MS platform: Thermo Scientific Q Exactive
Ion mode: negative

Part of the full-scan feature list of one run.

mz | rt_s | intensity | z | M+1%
118.041 | 817 | 2.4e5 | - | -
286.102 | 817 | 7.0e4 | - | -
232.014 | 817 | 4.9e4 | - | -
127.051 | 818 | 9.1e4 | - | -
230.039 | 818 | 4.7e4 | - | -
272.108 | 820 | 3.5e5 | - | -
217.976 | 820 | 2.2e5 | - | -
128.035 | 820 | 2.1e5 | 1 | 10
102.056 | 820 | 1.4e5 | - | -
96.969 | 820 | 1.0e5 | - | -
168.028 | 820 | 6.1e4 | - | -
194.993 | 821 | 1.1e5 | - | -
355.978 | 821 | 6.3e4 | - | -
75.029 | 821 | 4.3e4 | - | -
245.075 | 823 | 4.2e5 | - | -
320.047 | 823 | 3.4e5 | - | -
290.119 | 823 | 2.7e5 | - | -
242.098 | 823 | 1.5e5 | - | -
285.001 | 823 | 1.5e5 | - | -
141.070 | 823 | 8.9e4 | - | -
197.567 | 823 | 6.6e4 | - | -
389.126 | 823 | 5.7e4 | - | -
472.207 | 823 | 5.6e4 | - | -
267.057 | 823 | 5.3e4 | - | -
238.957 | 823 | 4.5e4 | - | -
305.084 | 823 | 3.9e4 | - | -
100.933 | 824 | 1.8e5 | - | -
462.114 | 824 | 1.7e5 | - | -
113.926 | 824 | 9.7e4 | - | -
237.956 | 824 | 8.3e4 | - | -
127.040 | 824 | 4.8e4 | - | -
344.028 | 824 | 4.6e4 | - | -
200.023 | 824 | 4.6e4 | - | -
261.040 | 824 | 4.2e4 | - | -
327.079 | 824 | 4.0e4 | - | -
116.889 | 825 | 1.4e5 | - | -
194.820 | 825 | 1.1e5 | - | -
262.024 | 825 | 1.0e5 | - | -
144.028 | 825 | 7.6e4 | - | -
161.994 | 825 | 5.9e4 | - | -
74.988 | 825 | 4.9e4 | - | -
268.041 | 825 | 4.9e4 | - | -
105.032 | 825 | 4.8e4 | - | -
322.175 | 825 | 3.9e4 | - | -
189.013 | 827 | 3.9e5 | - | -
316.117 | 827 | 1.4e5 | - | -
85.999 | 827 | 1.4e5 | - | -
279.000 | 827 | 8.2e4 | - | -
156.998 | 827 | 7.3e4 | - | -
238.950 | 827 | 6.5e4 | - | -
279.997 | 827 | 5.7e4 | - | -
121.014 | 827 | 4.5e4 | - | -
231.060 | 828 | 4.0e5 | - | -
237.953 | 828 | 3.9e5 | - | -
186.038 | 828 | 3.4e5 | - | -
202.003 | 828 | 1.1e5 | - | -
458.192 | 828 | 9.2e4 | - | -
415.141 | 828 | 8.2e4 | - | -
253.042 | 828 | 4.8e4 | - | -
279.004 | 828 | 4.3e4 | - | -
112.999 | 828 | 4.0e4 | - | -
307.046 | 828 | 3.8e4 | - | -
214.049 | 830 | 8.8e4 | - | -
208.020 | 830 | 7.8e4 | - | -
140.963 | 830 | 6.8e4 | - | -
356.977 | 830 | 6.8e4 | - | -
159.993 | 830 | 6.5e4 | - | -
243.953 | 830 | 5.2e4 | - | -
173.957 | 830 | 5.2e4 | - | -
246.047 | 830 | 4.7e4 | - | -
314.930 | 831 | 3.7e5 | 1 | 20
132.923 | 831 | 2.3e5 | - | -
203.023 | 831 | 2.2e5 | - | -
234.958 | 831 | 1.4e5 | - | -
350.860 | 831 | 1.3e5 | 1 | 31
284.920 | 831 | 1.2e5 | - | -
134.844 | 831 | 8.3e4 | - | -
471.085 | 831 | 8.0e4 | - | -
290.894 | 831 | 7.9e4 | - | -
186.026 | 831 | 4.5e4 | - | -
196.902 | 833 | 3.5e5 | - | -
223.984 | 833 | 2.6e5 | - | -
203.960 | 833 | 2.2e5 | - | -
196.904 | 833 | 2.0e5 | - | -
100.926 | 833 | 1.3e5 | - | -
238.000 | 833 | 1.2e5 | - | -
176.895 | 833 | 1.1e5 | - | -
270.889 | 833 | 9.8e4 | - | -
177.903 | 833 | 7.6e4 | - | -
97.931 | 833 | 6.4e4 | - | -
316.890 | 833 | 4.7e4 | - | -
171.020 | 833 | 4.2e4 | - | -
132.900 | 835 | 4.0e5 | - | -
92.975 | 835 | 2.8e5 | - | -
88.988 | 835 | 2.8e5 | - | -
336.859 | 835 | 2.6e5 | - | -
198.881 | 835 | 2.3e5 | - | -
178.963 | 835 | 1.9e5 | - | -
254.949 | 835 | 1.9e5 | - | -
175.937 | 835 | 1.7e5 | 1 | 19
218.905 | 835 | 1.6e5 | - | -
116.969 | 835 | 1.5e5 | - | -
274.863 | 835 | 1.2e5 | - | -
94.972 | 835 | 9.9e4 | - | -
138.890 | 835 | 7.6e4 | - | -
456.808 | 835 | 7.1e4 | - | -
171.910 | 835 | 6.1e4 | - | -
412.844 | 835 | 5.6e4 | - | -
187.905 | 835 | 4.3e4 | - | -
470.897 | 835 | 4.3e4 | - | -
434.813 | 835 | 4.2e4 | - | -
318.149 | 835 | 4.0e4 | - | -
257.845 | 837 | 3.6e5 | - | -
314.877 | 837 | 2.8e5 | - | -
254.894 | 837 | 2.6e5 | - | -
79.957 | 837 | 2.6e5 | - | -
276.842 | 837 | 2.5e5 | - | -
330.842 | 837 | 2.4e5 | - | -
118.942 | 837 | 1.8e5 | - | -
292.895 | 837 | 1.6e5 | - | -
198.883 | 837 | 1.5e5 | - | -
176.917 | 837 | 1.4e5 | - | -
236.883 | 837 | 1.3e5 | - | -
180.883 | 837 | 1.3e5 | - | -
314.865 | 837 | 1.0e5 | - | -
178.950 | 837 | 8.8e4 | - | -
98.987 | 837 | 6.8e4 | - | -
198.919 | 837 | 6.7e4 | - | -
450.791 | 837 | 6.6e4 | - | -
492.879 | 837 | 6.2e4 | - | -
434.826 | 837 | 6.1e4 | - | -
177.888 | 837 | 5.9e4 | - | -
145.070 | 837 | 5.0e4 | - | -
251.867 | 837 | 4.9e4 | - | -
232.874 | 837 | 4.6e4 | - | -
198.927 | 837 | 4.1e4 | - | -
144.916 | 837 | 3.9e4 | - | -
143.915 | 838 | 3.4e5 | - | -
176.933 | 838 | 8.1e4 | - | -
117.056 | 838 | 7.4e4 | - | -
227.830 | 838 | 6.3e4 | - | -
180.890 | 838 | 4.6e4 | - | -
451.116 | 840 | 2.1e5 | - | -
320.827 | 840 | 1.9e5 | - | -
318.827 | 840 | 1.3e5 | - | -
314.829 | 840 | 1.3e5 | - | -
317.828 | 840 | 1.2e5 | - | -
238.891 | 840 | 1.1e5 | - | -
336.878 | 840 | 7.3e4 | - | -
319.828 | 840 | 6.4e4 | - | -
203.869 | 840 | 5.4e4 | - | -
352.824 | 840 | 5.2e4 | - | -
350.172 | 840 | 5.2e4 | - | -
180.842 | 840 | 5.0e4 | - | -
358.841 | 840 | 5.0e4 | - | -
409.001 | 840 | 4.7e4 | - | -
217.854 | 841 | 2.7e5 | - | -
218.942 | 841 | 2.6e5 | - | -
166.014 | 841 | 1.8e5 | - | -
254.911 | 841 | 1.6e5 | - | -
292.837 | 841 | 1.6e5 | - | -
312.855 | 841 | 1.5e5 | - | -
312.972 | 841 | 1.1e5 | - | -
214.859 | 841 | 1.1e5 | - | -
306.857 | 841 | 1.0e5 | - | -
122.025 | 841 | 8.4e4 | - | -
159.893 | 841 | 8.0e4 | - | -
372.808 | 841 | 8.0e4 | - | -
173.009 | 841 | 6.8e4 | - | -
218.852 | 841 | 5.8e4 | - | -
283.044 | 841 | 5.6e4 | - | -
250.145 | 841 | 4.0e4 | - | -
237.953 | 842 | 4.0e5 | 1 | 10
314.930 | 842 | 4.0e5 | - | -
240.871 | 842 | 3.9e5 | - | -
118.927 | 842 | 3.3e5 | - | -
238.870 | 842 | 2.4e5 | - | -
237.871 | 842 | 2.4e5 | - | -
133.014 | 842 | 2.3e5 | - | -
196.904 | 842 | 2.2e5 | - | -
232.883 | 842 | 2.1e5 | - | -
234.872 | 842 | 2.0e5 | - | -
274.879 | 842 | 1.9e5 | - | -
116.889 | 842 | 1.7e5 | - | -
285.001 | 842 | 1.6e5 | - | -
242.873 | 842 | 1.4e5 | - | -
239.871 | 842 | 1.4e5 | - | -
234.958 | 842 | 1.2e5 | - | -
118.933 | 842 | 1.1e5 | - | -
175.025 | 842 | 1.1e5 | - | -
176.895 | 842 | 1.1e5 | - | -
134.845 | 842 | 1.0e5 | - | -
193.911 | 842 | 1.0e5 | - | -
134.945 | 842 | 6.2e4 | - | -
129.019 | 842 | 4.9e4 | - | -
132.030 | 842 | 3.9e4 | - | -
162.893 | 844 | 2.3e5 | - | -
278.000 | 844 | 2.1e5 | - | -
160.892 | 844 | 1.5e5 | - | -
156.895 | 844 | 1.5e5 | - | -
